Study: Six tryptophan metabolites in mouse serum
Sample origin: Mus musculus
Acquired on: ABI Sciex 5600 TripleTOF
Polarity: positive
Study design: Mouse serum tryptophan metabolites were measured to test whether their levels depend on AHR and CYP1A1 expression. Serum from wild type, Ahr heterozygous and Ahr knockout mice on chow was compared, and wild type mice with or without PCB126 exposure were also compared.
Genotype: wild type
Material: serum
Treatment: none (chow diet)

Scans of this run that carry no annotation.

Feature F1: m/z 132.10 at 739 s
```text
62.928: 100
63.926: 9
72.930: 29
73.935: 73
89.935: 22
90.902: 32
103.953: 35
```

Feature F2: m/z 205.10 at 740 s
```text
57.936: 16
119.084: 15
145.100: 59
149.051: 34
159.119: 9
169.105: 27
187.110: 29
205.097: 100
```

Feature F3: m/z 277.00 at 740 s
```text
69.069: 13
77.038: 20
121.099: 17
231.171: 35
231.185: 24
259.170: 100
```

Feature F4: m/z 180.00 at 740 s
```text
79.054: 61
108.048: 24
120.081: 100
137.085: 53
```

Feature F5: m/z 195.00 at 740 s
```text
51.024: 15
55.055: 8
59.931: 32
77.041: 18
79.053: 14
93.027: 20
95.052: 30
95.061: 20
121.030: 46
121.067: 23
123.079: 46
135.119: 12
139.042: 24
149.133: 63
165.072: 100
167.062: 27
177.084: 14
179.079: 62
```

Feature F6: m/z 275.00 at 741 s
```text
55.054: 9
69.070: 9
79.053: 4
83.085: 7
88.071: 2
93.069: 3
97.099: 16
107.085: 6
121.098: 3
125.094: 33
135.081: 3
143.106: 3
153.093: 10
171.101: 59
199.130: 6
221.148: 4
221.162: 4
239.164: 8
257.175: 100
```

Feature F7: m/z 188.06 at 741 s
```text
146.898: 100
```

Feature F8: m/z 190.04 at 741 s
```text
190.074: 100
```

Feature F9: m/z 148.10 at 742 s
```text
130.032: 100
```

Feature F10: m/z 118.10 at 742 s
```text
55.936: 2
58.064: 100
59.072: 23
72.935: 2
```

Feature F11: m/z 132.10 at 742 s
```text
62.928: 100
72.931: 64
73.936: 21
103.957: 95
```

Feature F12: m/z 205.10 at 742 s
```text
79.053: 29
105.073: 67
123.080: 18
142.073: 20
143.080: 39
149.022: 100
159.126: 83
187.109: 92
189.065: 68
```

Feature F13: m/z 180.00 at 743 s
```text
77.033: 89
97.099: 100
165.064: 65
```

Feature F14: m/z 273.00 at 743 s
```text
79.052: 19
81.068: 56
91.055: 16
145.102: 20
151.074: 27
159.116: 7
172.124: 32
173.126: 21
181.096: 22
213.161: 16
228.159: 33
237.163: 34
252.115: 69
255.219: 100
```

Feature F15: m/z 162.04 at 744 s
```text
70.063: 4
70.068: 11
72.041: 2
73.028: 100
98.961: 5
116.069: 40
116.075: 5
134.096: 3
146.095: 6
147.098: 6
```

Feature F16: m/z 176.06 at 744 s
```text
176.061: 100
176.069: 73
176.090: 16
176.108: 81
176.133: 49
176.150: 16
```

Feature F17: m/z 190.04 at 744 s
```text
190.109: 100
```

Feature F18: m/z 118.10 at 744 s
```text
58.065: 100
59.072: 20
59.932: 4
71.930: 5
72.937: 10
76.930: 4
```

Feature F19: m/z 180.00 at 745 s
```text
120.081: 100
134.057: 53
```

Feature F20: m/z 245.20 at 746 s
```text
55.056: 7
91.052: 42
96.089: 17
121.069: 10
121.097: 10
131.097: 30
165.062: 57
209.173: 38
215.080: 52
217.152: 13
227.139: 100
227.180: 40
227.192: 40
```

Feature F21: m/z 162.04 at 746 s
```text
70.067: 5
73.028: 100
116.069: 50
120.088: 8
```

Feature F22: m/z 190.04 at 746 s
```text
190.086: 100
```

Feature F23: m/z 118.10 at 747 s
```text
58.063: 100
59.072: 23
71.929: 5
72.938: 7
```

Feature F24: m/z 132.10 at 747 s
```text
62.928: 100
71.926: 27
72.930: 9
72.938: 9
73.938: 14
103.951: 11
```

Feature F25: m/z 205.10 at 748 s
```text
91.054: 70
121.033: 80
131.082: 28
187.142: 100
```

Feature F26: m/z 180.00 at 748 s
```text
136.078: 100
```

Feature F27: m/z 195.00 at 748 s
```text
69.068: 12
77.040: 100
79.054: 33
81.069: 7
91.053: 11
93.036: 21
93.071: 14
95.045: 97
97.062: 29
107.082: 23
119.082: 64
121.024: 81
121.064: 24
121.072: 8
133.079: 8
135.042: 17
135.110: 17
135.116: 26
136.049: 9
138.062: 17
149.064: 36
151.109: 27
153.123: 9
159.113: 19
163.070: 9
167.070: 57
167.080: 29
177.089: 10
177.155: 29
180.101: 20
```

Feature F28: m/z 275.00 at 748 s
```text
55.053: 8
67.052: 9
69.069: 13
79.050: 7
81.067: 6
83.054: 8
83.084: 6
91.054: 8
97.099: 26
107.084: 6
125.094: 28
127.988: 9
135.075: 11
142.074: 7
169.088: 5
171.099: 54
171.114: 8
173.001: 8
175.154: 3
176.954: 8
179.941: 8
183.114: 11
215.184: 3
221.154: 12
229.158: 6
257.057: 18
257.176: 100
257.199: 3
```

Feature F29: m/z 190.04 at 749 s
```text
148.896: 100
```

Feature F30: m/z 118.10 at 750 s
```text
55.936: 4
58.064: 100
59.072: 23
59.927: 3
71.929: 7
72.935: 12
76.930: 3
89.936: 5
```

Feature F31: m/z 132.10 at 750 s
```text
61.925: 11
62.927: 100
72.927: 18
72.935: 6
73.936: 28
86.096: 7
103.953: 29
```

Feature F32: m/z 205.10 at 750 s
```text
77.039: 12
81.069: 55
91.055: 78
105.068: 28
117.069: 59
117.960: 15
131.081: 55
145.100: 49
149.019: 100
187.149: 37
```

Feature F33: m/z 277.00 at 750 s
```text
57.069: 20
77.033: 23
81.069: 18
91.050: 22
105.069: 68
107.050: 14
107.092: 28
109.099: 10
115.966: 54
117.956: 47
126.020: 86
131.086: 50
133.097: 46
143.081: 36
145.102: 82
157.102: 33
157.107: 17
158.107: 17
159.111: 59
163.107: 17
169.097: 26
179.935: 49
185.133: 100
186.146: 36
195.109: 37
221.079: 20
231.139: 61
235.166: 31
235.175: 10
256.086: 43
259.096: 32
259.117: 43
259.162: 65
259.180: 11
268.109: 33
275.020: 33
```

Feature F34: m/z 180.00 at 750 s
```text
91.054: 70
105.061: 100
138.095: 29
```

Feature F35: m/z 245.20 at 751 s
```text
77.039: 9
91.057: 100
95.083: 61
121.102: 23
129.076: 24
142.077: 50
143.084: 13
173.129: 41
184.143: 28
209.174: 15
227.170: 47
```

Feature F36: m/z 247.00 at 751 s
```text
55.053: 14
97.099: 6
97.103: 4
117.062: 2
119.083: 5
125.093: 2
133.106: 7
157.104: 5
171.099: 28
175.076: 3
201.124: 3
229.083: 6
229.114: 3
229.146: 100
229.169: 6
```

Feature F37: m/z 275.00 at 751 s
```text
55.054: 14
69.070: 3
81.070: 3
83.087: 8
97.099: 8
107.085: 10
111.115: 5
125.094: 46
137.059: 4
149.124: 8
171.101: 49
179.936: 4
239.157: 44
257.046: 7
257.109: 7
257.171: 100
257.236: 7
257.263: 10
```

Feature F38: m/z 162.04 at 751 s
```text
70.064: 19
72.043: 3
73.028: 100
116.069: 40
116.076: 25
119.045: 4
134.065: 4
```

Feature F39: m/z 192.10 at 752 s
```text
192.023: 10
192.127: 100
```

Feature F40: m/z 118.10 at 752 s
```text
58.064: 100
59.072: 30
59.930: 5
71.929: 8
72.937: 10
76.933: 7
89.941: 5
```
